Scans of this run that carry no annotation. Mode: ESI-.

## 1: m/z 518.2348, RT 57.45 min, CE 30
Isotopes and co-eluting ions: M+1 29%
ProductMz RA
385.2555 999
415.2329 935
429.2470 796
518.2333 725
473.2387 614
416.2369 334
487.4305 220
198.8538 219
177.9347 208
255.2249 200
302.1436 184
82.0883 170

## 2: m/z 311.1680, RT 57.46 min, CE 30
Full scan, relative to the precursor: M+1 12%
ProductMz RA
311.1678 999
115.9183 94
188.9829 63
85.8902 62
99.9231 60
56.9676 50

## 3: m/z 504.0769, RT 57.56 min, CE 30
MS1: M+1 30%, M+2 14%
ProductMz RA
430.0771 999
448.0849 690
345.9826 667
388.0287 598
146.9367 587
102.9473 398
261.8897 329
190.9267 277
353.0190 247
326.9637 204
325.8905 201
265.8036 198
355.0285 186
285.8609 180
116.9914 154

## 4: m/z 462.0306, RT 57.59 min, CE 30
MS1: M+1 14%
ProductMz RA
388.0306 999
406.0386 636
261.8902 511
303.9369 409
345.9839 395
389.0297 283
435.9970 175

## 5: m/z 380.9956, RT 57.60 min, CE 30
ProductMz RA
230.9845 999
61.9867 612
283.0360 439
117.8844 423
78.0556 370
70.0314 354

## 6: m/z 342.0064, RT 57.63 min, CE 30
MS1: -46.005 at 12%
ProductMz RA
313.0527 999
146.9369 872
295.0420 742
183.9118 731
267.0475 595
251.0528 531
102.9475 457
223.0576 343
296.0450 288
166.9095 264
190.9272 260
103.9182 237
314.0553 229
225.9598 212
181.8960 211
136.9084 174
207.0631 174
314.0133 169
252.0548 136
268.0508 134
174.9538 134
192.9248 111
171.0438 101

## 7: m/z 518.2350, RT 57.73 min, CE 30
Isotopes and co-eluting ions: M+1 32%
ProductMz RA
415.2336 999
429.2474 712
385.2569 634
473.2366 420
518.2333 348
416.2361 311
430.2488 203
441.8252 175
298.9952 150
185.1404 143
155.8524 137
177.0997 133
198.1958 128

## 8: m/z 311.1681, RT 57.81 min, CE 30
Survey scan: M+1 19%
ProductMz RA
311.1679 999
115.9189 80
119.0874 63
79.0332 56
76.9990 53
75.0288 52

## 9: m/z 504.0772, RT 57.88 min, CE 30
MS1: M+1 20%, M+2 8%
ProductMz RA
430.0768 999
345.9841 589
146.9369 501
388.0296 339
448.0847 334
261.8905 220
303.9358 211
190.9277 202
431.0776 168
412.0628 158
336.7304 136
102.9472 135
117.1082 132
343.3084 130
231.1452 113

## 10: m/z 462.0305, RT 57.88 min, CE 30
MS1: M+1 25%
ProductMz RA
388.0318 999
345.9829 388
406.0402 378
261.8902 367
303.9363 302
146.9369 125
373.3033 119
367.2634 113
102.9477 105
58.0732 87

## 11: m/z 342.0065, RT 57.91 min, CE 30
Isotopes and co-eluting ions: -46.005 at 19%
ProductMz RA
313.0535 999
183.9116 952
146.9372 916
295.0421 815
102.9470 524
267.0502 465
251.0531 400
223.0578 384
314.0553 342
190.9271 321
181.8956 300
252.0538 237
296.0464 228
166.9085 213
207.0636 210
239.0532 204
103.9179 174
136.9080 173
225.9590 159
174.9548 121
304.1079 117
297.0385 107
150.9138 103
113.8588 95
50.9271 71

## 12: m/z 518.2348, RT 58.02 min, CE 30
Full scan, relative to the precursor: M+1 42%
ProductMz RA
415.2334 999
429.2490 776
385.2555 655
416.2347 480
518.2354 439
473.2348 385
430.2485 235
386.2599 188
388.0257 187
460.2307 179
144.0130 171
166.9669 171

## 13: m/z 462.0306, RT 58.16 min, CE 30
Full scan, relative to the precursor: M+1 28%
ProductMz RA
388.0316 999
345.9827 554
261.8901 437
406.0389 385
303.9357 250
310.9713 210
369.0128 208
115.9185 167
102.9471 148
370.0165 135
61.0930 117
62.0474 93

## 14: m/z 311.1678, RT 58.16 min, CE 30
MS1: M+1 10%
ProductMz RA
311.1685 999
115.9192 97
183.0113 66
103.9185 56
177.1960 56

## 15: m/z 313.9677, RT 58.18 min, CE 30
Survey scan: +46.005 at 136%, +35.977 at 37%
ProductMz RA
267.0493 999
61.9865 636
244.9325 408
202.8852 314
135.9904 293
103.9194 270
179.1039 263
119.8901 260

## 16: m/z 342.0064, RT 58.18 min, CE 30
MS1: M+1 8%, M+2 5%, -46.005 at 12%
ProductMz RA
313.0537 999
146.9370 906
295.0426 866
183.9126 706
251.0534 640
267.0482 529
223.0576 485
102.9470 475
190.9272 403
314.0544 318
296.0458 283
207.0634 281
239.0527 250
166.9087 230
103.9187 220
181.8969 217
225.9592 196
138.9056 193
136.9084 163
252.0550 129
297.6997 118
87.9630 116
70.0592 115
56.9401 106
63.9996 99
52.9175 98

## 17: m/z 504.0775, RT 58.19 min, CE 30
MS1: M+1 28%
ProductMz RA
430.0747 999
146.9367 662
345.9842 480
388.0297 460
448.0869 398
303.9369 346
190.9273 308
102.9475 296
261.8896 276
412.0645 209
326.9621 181
464.1788 177
450.0117 167

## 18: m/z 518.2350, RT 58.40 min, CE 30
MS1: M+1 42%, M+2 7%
ProductMz RA
415.2314 999
385.2585 677
429.2473 632
473.2355 550
518.2326 320
103.9187 212
430.2451 176
417.9053 160
174.9533 142
64.9684 138
88.0889 129
57.8920 118

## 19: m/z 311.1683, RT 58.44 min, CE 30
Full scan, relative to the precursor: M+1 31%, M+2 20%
ProductMz RA
311.1679 999
183.0109 102
103.9185 92
115.9191 83
211.0992 67
196.9998 58
102.0362 57
105.8920 54

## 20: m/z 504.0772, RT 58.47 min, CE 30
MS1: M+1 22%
ProductMz RA
430.0767 999
448.0856 700
146.9368 635
345.9832 450
388.0298 448
431.0769 416
353.0168 353
102.9473 343
261.8903 311
303.9356 285
326.9630 284
190.9263 266
355.0330 188
103.9186 177
411.0572 170
490.1329 165
401.8263 157
401.0088 156
67.9496 140
142.9354 130
63.9095 124

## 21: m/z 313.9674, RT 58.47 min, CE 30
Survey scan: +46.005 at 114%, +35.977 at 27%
ProductMz RA
61.9868 999
244.9327 960
267.0484 946
239.0535 752
223.0589 737
207.1603 626
256.7453 615

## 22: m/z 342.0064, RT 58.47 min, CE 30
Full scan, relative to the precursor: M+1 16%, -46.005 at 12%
ProductMz RA
146.9370 999
295.0425 981
313.0528 883
183.9124 855
102.9473 701
251.0529 460
267.0482 460
223.0579 413
181.8959 333
136.9077 320
314.0553 320
239.0542 252
207.0632 231
190.9281 215
103.9183 205
174.9543 171
225.9592 168
252.0565 158
225.0014 136
296.0459 131
61.9869 128
166.9082 126
293.0775 124
175.7836 122
98.9174 111
51.9648 96

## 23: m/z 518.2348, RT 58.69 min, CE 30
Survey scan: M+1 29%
ProductMz RA
415.2340 999
385.2583 716
429.2463 438
518.2365 423
416.2400 234
103.9181 204
369.3154 162

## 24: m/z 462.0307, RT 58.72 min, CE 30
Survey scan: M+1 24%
ProductMz RA
388.0305 999
345.9839 507
303.9372 451
406.0392 387
261.8889 348
389.0297 234
243.8799 197
386.0121 160
349.7301 157
241.8634 148
340.3589 143
347.9491 126
100.9936 115

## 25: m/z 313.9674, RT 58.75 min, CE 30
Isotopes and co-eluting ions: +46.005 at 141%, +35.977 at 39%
ProductMz RA
61.9870 999
267.0463 500
93.8580 380
141.0149 377

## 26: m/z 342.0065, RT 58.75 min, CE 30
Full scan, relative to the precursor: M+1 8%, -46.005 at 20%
ProductMz RA
146.9371 999
183.9116 928
295.0418 819
313.0538 760
223.0571 582
251.0532 558
181.8962 434
314.0553 411
102.9472 403
267.0482 397
103.9186 266
239.0534 239
207.0622 228
225.9584 201
190.9277 185
296.0453 185
136.9081 180
166.9090 173
268.0487 172
314.0141 169
252.0570 149
140.8414 122
224.0583 116
219.9265 108
214.0347 104
192.9234 99
175.8746 98
119.0782 95

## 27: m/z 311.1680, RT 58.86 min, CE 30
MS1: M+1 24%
ProductMz RA
311.1682 999
183.0105 135
115.9189 116
158.9745 67
217.8414 65
210.8779 64
115.8612 60

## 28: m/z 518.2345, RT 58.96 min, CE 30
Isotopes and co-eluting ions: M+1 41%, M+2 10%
ProductMz RA
415.2297 999
429.2469 842
385.2581 680
518.2302 428
473.2355 361
416.2334 240
296.0229 233
103.9186 225
351.4201 217
430.2441 217
263.0136 214
55.0840 166

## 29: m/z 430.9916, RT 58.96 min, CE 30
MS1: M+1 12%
ProductMz RA
111.8394 999
274.8438 961
415.4693 956
324.3339 870
130.9908 749
111.0467 746

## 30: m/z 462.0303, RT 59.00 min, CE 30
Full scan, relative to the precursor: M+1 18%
ProductMz RA
388.0309 999
406.0394 504
261.8893 369
345.9839 251
303.9363 237
258.2064 138
77.0295 125
64.9865 111

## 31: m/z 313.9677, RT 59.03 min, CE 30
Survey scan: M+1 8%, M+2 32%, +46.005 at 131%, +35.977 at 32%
ProductMz RA
267.0472 999
61.9868 710
244.9337 705
82.1187 569
226.9239 522
206.1039 508
142.8466 489
90.9783 481
83.0479 415
57.0287 394

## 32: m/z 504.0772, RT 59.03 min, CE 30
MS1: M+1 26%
ProductMz RA
430.0771 999
146.9369 556
448.0876 471
345.9838 462
388.0276 284
190.9269 248
261.8903 248
102.9465 221
353.0198 206
476.0758 186
354.9923 183
431.0810 172
446.0705 163
285.9216 148
487.7150 140
362.3151 138

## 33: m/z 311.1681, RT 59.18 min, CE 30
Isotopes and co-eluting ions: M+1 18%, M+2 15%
ProductMz RA
311.1679 999
183.0100 114
115.9190 72
83.9808 59

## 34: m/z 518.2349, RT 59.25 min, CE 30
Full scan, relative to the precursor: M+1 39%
ProductMz RA
415.2327 999
473.2370 738
385.2583 611
518.2353 537
429.2462 525
416.2354 348
386.2566 283
417.2404 225
118.0226 217
304.2208 210
358.8736 197
361.8505 192
103.9189 189
499.9107 186
82.0913 176
95.0092 157

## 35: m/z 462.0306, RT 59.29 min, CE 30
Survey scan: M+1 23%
ProductMz RA
388.0292 999
345.9819 546
261.8901 490
406.0380 416
303.9353 391
434.0360 238
448.0860 227
389.0298 219
276.0230 182
369.0095 163
243.8798 120

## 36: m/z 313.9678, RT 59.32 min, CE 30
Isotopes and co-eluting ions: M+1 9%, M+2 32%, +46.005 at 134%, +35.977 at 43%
ProductMz RA
244.9328 999
267.0482 962
61.9870 695
185.9444 588
137.0877 493
114.8783 438
65.9495 417
101.9953 405

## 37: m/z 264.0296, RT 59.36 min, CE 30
ProductMz RA
219.0310 999
176.9630 959
136.9079 774
220.9537 492
236.9626 434
163.7652 369

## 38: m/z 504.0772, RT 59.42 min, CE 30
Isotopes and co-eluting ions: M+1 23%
ProductMz RA
430.0768 999
345.9845 691
448.0892 621
146.9366 526
388.0301 436
303.9360 328
102.9471 302
431.0785 222
490.1293 206
449.0911 198
190.9276 196
412.0627 195
261.8906 180
353.0160 175
326.9634 170
389.0325 162
223.1608 158
428.0546 148
103.9183 145
342.2719 138
223.1404 137
110.9561 122
98.1117 121
101.0272 120
71.9168 113

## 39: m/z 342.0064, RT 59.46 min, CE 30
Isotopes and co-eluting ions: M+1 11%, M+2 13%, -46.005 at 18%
ProductMz RA
146.9371 999
313.0533 840
295.0432 803
183.9122 593
251.0526 487
223.0568 473
102.9470 436
267.0478 358
314.0567 273
181.8961 258
296.0459 249
225.9592 213
190.9275 201
136.9077 192
138.9053 192
239.0528 170
103.9186 166
166.9092 160
252.0544 155
314.0120 140
225.0010 124
131.9318 115
174.9553 103
304.8655 101
244.0131 95
75.0845 90
55.0602 85

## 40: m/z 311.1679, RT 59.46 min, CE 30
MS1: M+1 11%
ProductMz RA
311.1676 999
167.9021 59
103.9184 57
120.9753 54
112.1084 46

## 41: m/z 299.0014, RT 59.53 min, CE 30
ProductMz RA
91.5755 999
103.5565 452
89.4801 398
79.2844 397
103.7876 385
59.5230 373
57.5059 368
50.2995 338
84.5501 318

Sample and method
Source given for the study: Reticulitermes speratus
Mass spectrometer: Q Exactive
Sample: isolate: SMC_MT548; organism: Reticulitermes speratus; tissue: Soldier midgut content
